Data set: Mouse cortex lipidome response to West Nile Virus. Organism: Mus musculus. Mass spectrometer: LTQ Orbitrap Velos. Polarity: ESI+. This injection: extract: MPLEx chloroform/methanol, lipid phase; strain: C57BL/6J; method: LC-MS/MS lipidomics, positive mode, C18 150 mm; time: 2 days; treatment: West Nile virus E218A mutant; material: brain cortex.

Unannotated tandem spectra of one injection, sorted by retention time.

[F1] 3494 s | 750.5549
707.4995 <11%>
663.4512 <3%>
609.5635 <100%>
608.5599 <26%>
607.5565 <40%>
607.3895 <3%>
606.5557 <5%>
387.2876 <4%>
361.2746 <8%>
185.0779 <5%>
184.0732 <22%>
164.0073 <6%>
109.1011 <4%>
95.0855 <4%>

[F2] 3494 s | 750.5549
707.5957 <11%>
663.5204 <4%>
609.6074 <100%>
608.5897 <79%>
607.6140 <57%>
606.5323 <16%>
390.3693 <7%>
364.2614 <4%>

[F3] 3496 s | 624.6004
615.6305 <30%>
607.7133 <11%>
606.6116 <100%>
588.4183 <8%>
568.3398 <45%>
566.8453 <38%>
552.4391 <18%>
522.7184 <17%>
495.5172 <11%>
451.8937 <14%>
411.4761 <10%>
341.2317 <12%>
264.3153 <25%>
213.1679 <11%>

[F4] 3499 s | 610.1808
418.9945 <6%>
415.0360 <10%>
400.9841 <12%>
355.0695 <100%>
344.9760 <5%>
299.0612 <18%>
285.0092 <30%>
281.0507 <15%>
266.9986 <4%>
239.0945 <13%>
221.0841 <29%>
167.0552 <3%>
149.0447 <18%>

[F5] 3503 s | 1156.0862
1138.8960 <9%>
1137.8749 <28%>
1094.0536 <12%>
1058.0806 <12%>
968.8561 <9%>
874.9030 <6%>
854.0634 <6%>
698.4366 <8%>
590.6099 <35%>
589.5405 <100%>
588.5264 <34%>
529.3711 <11%>
474.1877 <8%>
334.1331 <6%>

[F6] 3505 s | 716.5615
708.2997 <9%>
699.2721 <16%>
673.5566 <8%>
655.5947 <11%>
563.7504 <12%>
518.3403 <11%>
430.4876 <8%>
404.3957 <9%>
378.3032 <100%>
377.2015 <14%>
376.2018 <8%>
365.3035 <14%>
364.3715 <24%>
339.2766 <30%>

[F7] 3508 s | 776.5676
758.5193 <7%>
733.5885 <94%>
635.5347 <18%>
538.5751 <4%>
524.2773 <8%>
509.5772 <7%>
490.5474 <5%>
414.2482 <11%>
410.1906 <9%>
396.1812 <4%>
392.2984 <100%>
385.2200 <36%>
307.2967 <7%>
184.0533 <29%>

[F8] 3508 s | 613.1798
403.9813 <36%>
358.0677 <78%>
357.0670 <68%>
356.0696 <67%>
301.0587 <39%>
300.0623 <40%>
288.0069 <52%>
287.0062 <100%>
286.0091 <87%>
285.0091 <85%>
223.0807 <44%>
222.0842 <50%>
221.0839 <73%>
149.0447 <96%>

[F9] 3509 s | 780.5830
762.5782 <19%>
639.6787 <9%>
618.5951 <85%>
602.6606 <6%>
600.5813 <100%>
588.6149 <6%>
394.4101 <16%>
393.2874 <24%>
392.2947 <21%>
391.2476 <13%>
390.2635 <40%>
389.3835 <8%>
388.2603 <7%>
387.3566 <5%>

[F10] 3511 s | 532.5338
532.5354 <48%>
309.2980 <3%>
266.2748 <47%>
265.2715 <100%>
264.2681 <49%>

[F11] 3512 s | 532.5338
309.2344 <5%>
266.2391 <46%>
265.2575 <100%>
264.2446 <47%>

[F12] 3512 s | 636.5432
619.6168 <57%>
618.5972 <100%>
600.2480 <26%>
580.2597 <23%>
572.5125 <44%>
494.5410 <14%>
451.3811 <15%>
314.2845 <24%>
313.3635 <10%>
308.3165 <25%>
292.2859 <9%>
284.3442 <9%>
267.0226 <12%>
134.0709 <10%>

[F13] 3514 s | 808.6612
264.2683 <26%>
252.2675 <3%>
186.0774 <8%>
185.0768 <12%>
184.0730 <100%>

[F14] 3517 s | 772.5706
742.9050 <5%>
714.4348 <17%>
713.5669 <74%>
712.5824 <6%>
631.5029 <18%>
610.6464 <9%>
608.6747 <11%>
592.8417 <18%>
591.6241 <9%>
590.7118 <6%>
532.3274 <8%>
504.5847 <9%>
425.3317 <6%>
184.0540 <100%>

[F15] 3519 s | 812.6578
605.5521 <3%>
207.9975 <34%>
185.0766 <8%>
184.0729 <100%>
146.9809 <3%>
124.9996 <5%>
120.9659 <14%>
110.0211 <3%>

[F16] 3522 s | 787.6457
744.7615 <6%>
730.5510 <12%>
728.6313 <100%>
727.6732 <19%>
689.3243 <11%>
603.8674 <10%>
535.1783 <7%>
523.4845 <10%>
463.4361 <5%>
447.3540 <8%>
321.2496 <13%>
296.7222 <5%>
197.0504 <5%>
184.0088 <30%>

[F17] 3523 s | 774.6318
731.6334 <16%>
633.7215 <6%>
578.1505 <3%>
509.4496 <5%>
505.3106 <4%>
468.6815 <4%>
390.1705 <4%>
183.9729 <100%>

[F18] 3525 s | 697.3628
680.2377 <71%>
339.9958 <26%>
323.2901 <100%>
305.2805 <14%>

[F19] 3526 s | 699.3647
682.1444 <100%>
341.9850 <13%>
341.1290 <5%>
340.0365 <5%>
325.2987 <28%>
324.2796 <24%>
323.2340 <63%>
306.2771 <4%>
305.2948 <13%>

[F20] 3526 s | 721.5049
703.5948 <5%>
702.9175 <3%>
662.8373 <3%>
661.5547 <3%>
623.4707 <9%>
606.5809 <6%>
580.5723 <100%>
579.5635 <13%>
503.1112 <4%>
184.9727 <6%>
184.0904 <59%>

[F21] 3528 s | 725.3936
707.4210 <13%>
689.6494 <12%>
655.6920 <12%>
627.6317 <100%>
586.8696 <10%>
579.5388 <13%>
495.1999 <17%>
483.3875 <58%>
457.3607 <14%>
453.3435 <10%>
329.1132 <12%>
287.1450 <12%>
264.2975 <15%>
249.7985 <16%>

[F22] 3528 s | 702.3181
702.3197 <37%>
390.2738 <9%>
364.2607 <16%>
339.2888 <100%>
313.2730 <54%>
311.2578 <9%>
292.3006 <3%>
266.2853 <6%>
109.1011 <4%>
97.1010 <4%>
95.0856 <7%>

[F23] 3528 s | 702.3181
685.2032 <5%>
684.4092 <34%>
392.3257 <12%>
390.2112 <56%>
364.2271 <100%>
339.2419 <29%>
325.3693 <4%>
313.2378 <9%>

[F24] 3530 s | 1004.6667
986.6831 <21%>
948.7104 <100%>
948.0729 <8%>
946.6687 <7%>
892.6523 <12%>
808.5924 <9%>
786.5658 <43%>
780.3323 <9%>
568.3210 <17%>
550.4026 <21%>
494.4555 <11%>
384.2676 <22%>
373.1142 <17%>
219.1707 <40%>

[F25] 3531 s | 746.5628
605.6259 <65%>
603.8881 <5%>
463.3179 <100%>
336.0631 <16%>
184.0991 <18%>

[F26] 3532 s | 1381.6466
1357.9473 <7%>
1324.3978 <16%>
1316.0875 <14%>
1178.9772 <9%>
1177.7332 <100%>
1049.1176 <19%>
1016.5663 <7%>
1015.7440 <58%>
931.8754 <6%>
878.7487 <9%>
783.4664 <12%>
606.4377 <12%>
459.7002 <7%>
313.3684 <25%>

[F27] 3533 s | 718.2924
708.9014 <13%>
699.6278 <81%>
675.3082 <9%>
619.6925 <10%>
603.5891 <9%>
576.6257 <12%>
574.5063 <11%>
476.3671 <9%>
379.3157 <69%>
378.4471 <100%>
377.4391 <21%>
365.3652 <10%>
364.3272 <23%>
339.2683 <17%>

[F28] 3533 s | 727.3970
708.7341 <15%>
684.5632 <9%>
683.6680 <100%>
681.6399 <10%>
666.6724 <12%>
663.5549 <11%>
629.7958 <15%>
628.6330 <74%>
606.6747 <14%>
603.5620 <10%>
602.6955 <15%>
564.6149 <10%>
546.6309 <11%>
290.2590 <9%>

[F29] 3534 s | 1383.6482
1366.3605 <100%>
1365.1581 <44%>
1347.5243 <96%>
1335.9440 <27%>
1309.1824 <41%>
1285.4535 <25%>
1263.5331 <43%>
1231.8397 <36%>
1179.8490 <51%>
1177.8367 <46%>
1098.8306 <26%>
944.6575 <27%>
733.4255 <36%>
339.3143 <27%>

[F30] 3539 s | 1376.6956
1358.9218 <79%>
1358.0359 <100%>
1344.9773 <44%>
1341.2021 <34%>
1236.2606 <43%>
1119.7252 <48%>
1111.8943 <45%>
1092.5461 <34%>
1086.8452 <51%>
1034.6007 <42%>
851.5880 <39%>
726.6617 <31%>
651.3641 <36%>
642.6139 <31%>

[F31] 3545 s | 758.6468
617.5775 <6%>
596.5959 <5%>
578.5861 <45%>
302.3044 <4%>
294.3151 <13%>
284.2942 <8%>
266.2834 <3%>
184.0730 <100%>

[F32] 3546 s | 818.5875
775.5234 <12%>
759.5243 <5%>
720.4893 <9%>
702.0975 <3%>
695.5707 <4%>
677.5457 <100%>
655.5649 <41%>
633.5795 <12%>
615.1073 <3%>
491.2536 <4%>
184.0730 <98%>
164.0080 <61%>
120.9659 <41%>
104.1065 <5%>

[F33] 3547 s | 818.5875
800.6477 <16%>
789.4381 <7%>
775.5911 <100%>
759.6675 <11%>
720.4691 <5%>
695.5835 <11%>
677.6896 <92%>
651.7146 <6%>
630.6102 <7%>
534.3178 <5%>
469.4898 <8%>
440.0948 <5%>
369.1312 <8%>
312.9360 <5%>

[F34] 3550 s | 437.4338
383.3932 <100%>
365.3773 <5%>
363.3193 <14%>
345.3659 <4%>

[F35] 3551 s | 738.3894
720.5255 <16%>
695.4637 <47%>
640.5344 <21%>
639.6582 <8%>
614.5599 <51%>
613.5743 <84%>
597.7177 <28%>
592.6038 <48%>
591.5590 <100%>
558.6504 <14%>
378.4206 <8%>
294.3350 <9%>
185.0934 <10%>
183.9809 <35%>

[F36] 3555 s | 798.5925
791.3143 <17%>
780.7203 <12%>
755.6877 <63%>
742.6090 <13%>
739.6287 <100%>
657.5220 <33%>
619.7330 <11%>
618.6903 <32%>
617.6401 <10%>
530.1994 <29%>
515.1925 <13%>
499.4883 <10%>
414.8618 <10%>
184.0982 <35%>

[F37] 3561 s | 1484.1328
1031.8824 <19%>
955.8136 <16%>
954.7903 <7%>
781.6093 <100%>
780.5482 <90%>
705.6903 <19%>
704.5880 <20%>
640.7134 <8%>
639.5992 <12%>
563.6265 <6%>
393.3357 <15%>
392.2668 <50%>
390.4056 <11%>
389.3076 <21%>

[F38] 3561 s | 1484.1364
1030.9177 <20%>
954.9620 <13%>
780.6262 <100%>
779.9263 <6%>
762.5957 <5%>
704.6178 <20%>
639.5229 <12%>
563.5959 <4%>
392.2780 <37%>
389.3004 <22%>

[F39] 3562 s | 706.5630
688.5588 <43%>
687.8961 <4%>
394.2658 <76%>
393.2731 <100%>
392.2344 <65%>
315.3137 <11%>
314.2840 <26%>
313.2887 <18%>
183.9952 <4%>

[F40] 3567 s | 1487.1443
1033.8826 <14%>
1032.7606 <10%>
783.5288 <53%>
782.6473 <100%>
781.6113 <70%>
780.6792 <19%>
706.6769 <13%>
705.7949 <17%>
704.5594 <11%>
394.2666 <9%>
393.3549 <34%>
392.3423 <21%>
390.2553 <11%>
389.3529 <9%>

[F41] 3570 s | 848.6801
832.6586 <13%>
831.5453 <30%>
828.5638 <27%>
806.6770 <17%>
805.4619 <23%>
789.5632 <26%>
788.5657 <16%>
707.5505 <10%>
663.3586 <11%>
617.2046 <8%>
580.3622 <17%>
498.4090 <9%>
465.4096 <8%>
184.0660 <100%>

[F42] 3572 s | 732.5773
714.5687 <4%>
369.3264 <45%>
368.3233 <62%>
367.3203 <35%>
366.2661 <6%>
365.2638 <13%>
364.2605 <6%>
341.2952 <3%>
340.2921 <9%>
339.2888 <5%>
185.0770 <4%>
184.0729 <100%>

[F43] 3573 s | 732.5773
714.6677 <50%>
713.6885 <26%>
685.8236 <9%>
634.8862 <9%>
435.3445 <7%>
394.3001 <11%>
393.4447 <8%>
391.3961 <13%>
368.4189 <32%>
367.3760 <23%>
366.2387 <48%>
365.2605 <100%>
364.2555 <61%>
184.1257 <28%>

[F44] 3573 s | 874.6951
856.9576 <30%>
856.0543 <24%>
838.7660 <18%>
831.4056 <17%>
830.4136 <16%>
815.6162 <100%>
787.5807 <34%>
776.6653 <12%>
756.5801 <12%>
733.6361 <21%>
689.6034 <86%>
682.6112 <14%>
492.5209 <11%>
478.4426 <15%>

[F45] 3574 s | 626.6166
617.5051 <4%>
608.6347 <100%>
596.6427 <3%>
590.5723 <6%>
479.4536 <4%>
406.7018 <4%>
396.8574 <4%>
342.1715 <7%>
341.2209 <4%>
340.4125 <12%>
339.3216 <3%>
262.2675 <22%>

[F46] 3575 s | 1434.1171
980.7969 <17%>
954.8739 <11%>
926.8290 <26%>
800.3994 <5%>
730.5539 <100%>
712.7393 <5%>
704.6515 <60%>
686.6592 <6%>
589.6314 <17%>
563.5718 <7%>
392.2852 <33%>
367.3515 <13%>
364.2278 <23%>
313.2228 <4%>

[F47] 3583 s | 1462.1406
982.9432 <24%>
981.8579 <19%>
980.7125 <9%>
732.5842 <52%>
731.5991 <100%>
730.5687 <54%>
591.5992 <11%>
590.5939 <15%>
589.6527 <11%>
393.2875 <14%>
392.2485 <32%>
367.3373 <8%>
364.3001 <8%>
339.3072 <9%>

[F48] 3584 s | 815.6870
797.6616 <44%>
756.6504 <9%>
717.6993 <9%>
186.0318 <9%>
185.1022 <27%>
183.9935 <100%>

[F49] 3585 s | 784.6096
686.5579 <4%>
643.5937 <16%>
601.5128 <6%>
579.5285 <7%>
359.3152 <3%>
264.2688 <5%>
186.0764 <3%>
185.0774 <7%>
184.0730 <100%>
146.9817 <16%>
125.0002 <3%>

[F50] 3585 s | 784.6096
725.6346 <37%>
698.2797 <12%>
686.5718 <54%>
662.9324 <15%>
643.6931 <93%>
622.7515 <100%>
621.6303 <17%>
604.6451 <93%>
603.6622 <33%>
516.2499 <13%>
487.2809 <20%>
337.2468 <12%>
264.1984 <13%>
184.1279 <37%>

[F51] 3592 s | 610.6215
415.0346 <10%>
400.9839 <15%>
377.7805 <8%>
355.0687 <100%>
311.3104 <9%>
310.3107 <9%>
299.0603 <17%>
285.0089 <42%>
283.2646 <16%>
282.2783 <8%>
281.0500 <18%>
239.0949 <15%>
221.0835 <34%>
149.0447 <25%>

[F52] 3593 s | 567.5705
549.6718 <39%>
539.5208 <4%>
328.3821 <29%>
327.3960 <18%>
312.2694 <9%>
311.3016 <41%>
310.3124 <100%>
309.3777 <50%>
301.3664 <14%>
300.3279 <13%>
284.2814 <8%>
283.3238 <62%>
282.2452 <86%>
281.3025 <28%>

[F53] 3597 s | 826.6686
826.6642 <14%>
808.7340 <5%>
784.6133 <3%>
783.5264 <30%>
767.7272 <3%>
686.6052 <5%>
685.6235 <100%>
684.7177 <9%>
683.6364 <12%>
183.9965 <7%>

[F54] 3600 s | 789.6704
772.8594 <17%>
322.6827 <5%>
185.1252 <33%>
184.0401 <100%>

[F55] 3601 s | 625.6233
608.5773 <8%>
607.5671 <57%>
567.6386 <100%>
566.8802 <11%>
565.2692 <5%>
529.3567 <6%>
384.9575 <6%>
379.3925 <6%>
339.2281 <33%>
327.0937 <10%>
284.3263 <9%>
269.2872 <5%>
264.2775 <6%>
203.2589 <6%>

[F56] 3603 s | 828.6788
811.5563 <8%>
810.6616 <100%>
785.5701 <64%>
770.6545 <5%>
769.6090 <22%>
705.8286 <7%>
687.6046 <40%>
686.7642 <7%>
685.7073 <9%>
666.6306 <3%>
648.6268 <12%>
645.5079 <5%>
414.4182 <4%>
183.9828 <17%>

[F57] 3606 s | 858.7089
761.6326 <4%>
673.5155 <8%>
651.5200 <5%>
644.9127 <4%>
620.5953 <18%>
602.5834 <40%>
590.5860 <13%>
587.2601 <4%>
282.2764 <7%>
264.2680 <100%>
252.2682 <15%>
244.0562 <4%>
207.9978 <25%>
184.0729 <7%>

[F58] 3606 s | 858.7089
800.6123 <10%>
782.6368 <100%>
771.5902 <4%>
673.5078 <9%>
620.7662 <13%>

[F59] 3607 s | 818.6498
186.0164 <9%>
184.9944 <19%>
183.9726 <100%>

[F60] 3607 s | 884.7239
807.6632 <5%>
724.5737 <6%>
646.6150 <11%>
630.4725 <4%>
628.6021 <36%>
616.6082 <8%>
585.9831 <5%>
524.0558 <5%>
442.9308 <4%>
282.2801 <9%>
264.2682 <100%>
252.2684 <13%>
184.0705 <5%>
